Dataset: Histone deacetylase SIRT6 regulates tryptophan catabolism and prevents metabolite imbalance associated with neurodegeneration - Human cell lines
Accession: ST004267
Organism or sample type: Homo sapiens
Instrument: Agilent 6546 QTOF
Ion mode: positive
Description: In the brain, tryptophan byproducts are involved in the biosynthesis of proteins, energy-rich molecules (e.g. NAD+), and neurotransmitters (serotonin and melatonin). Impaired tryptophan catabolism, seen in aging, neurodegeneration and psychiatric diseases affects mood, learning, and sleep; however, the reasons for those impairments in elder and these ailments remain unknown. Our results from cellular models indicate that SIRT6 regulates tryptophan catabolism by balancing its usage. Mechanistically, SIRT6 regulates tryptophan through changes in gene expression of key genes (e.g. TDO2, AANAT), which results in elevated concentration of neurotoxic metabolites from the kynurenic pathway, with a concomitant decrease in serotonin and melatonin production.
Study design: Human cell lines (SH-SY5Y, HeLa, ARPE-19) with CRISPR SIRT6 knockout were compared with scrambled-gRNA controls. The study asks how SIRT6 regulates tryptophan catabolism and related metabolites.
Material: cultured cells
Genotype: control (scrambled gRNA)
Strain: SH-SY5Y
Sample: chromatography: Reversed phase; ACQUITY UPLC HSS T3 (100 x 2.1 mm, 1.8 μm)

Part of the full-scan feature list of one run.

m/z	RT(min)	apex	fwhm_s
987.588	9.13	1.4e4	26
840.451	9.13	1.4e4	9
988.766	9.15	1.2e5	11
291.069	9.15	9.0e4	5
988.411	9.15	8.2e4	11
989.999	9.15	7.1e4	10
258.242	9.15	6.8e4	5
933.611	9.15	6.4e4	11
990.117	9.15	6.1e4	10
989.001	9.15	5.4e4	10
991.351	9.15	5.0e4	10
990.177	9.15	4.6e4	11
933.555	9.15	4.3e4	10
935.111	9.15	3.5e4	11
884.580	9.15	3.2e4	10
884.844	9.15	3.2e4	10
933.500	9.15	2.9e4	13
900.627	9.15	2.9e4	34
884.897	9.15	2.6e4	10
934.169	9.15	2.2e4	10
935.279	9.15	2.0e4	9
884.474	9.15	2.0e4	14
992.700	9.15	2.0e4	16
992.113	9.15	2.0e4	14
933.445	9.15	1.9e4	10
884.949	9.15	1.9e4	10
988.234	9.15	1.8e4	11
993.935	9.15	1.5e4	13
986.543	9.15	1.5e4	54
900.802	9.15	1.4e4	31
197.115	9.18	1.1e5	6
351.100	9.18	7.5e4	5
307.111	9.18	3.8e4	5
329.092	9.18	3.3e4	5
934.112	9.18	3.0e4	11
900.367	9.18	2.8e4	34
941.566	9.18	2.8e4	33
992.466	9.18	2.5e4	11
175.133	9.18	2.4e4	5
992.757	9.18	2.0e4	15
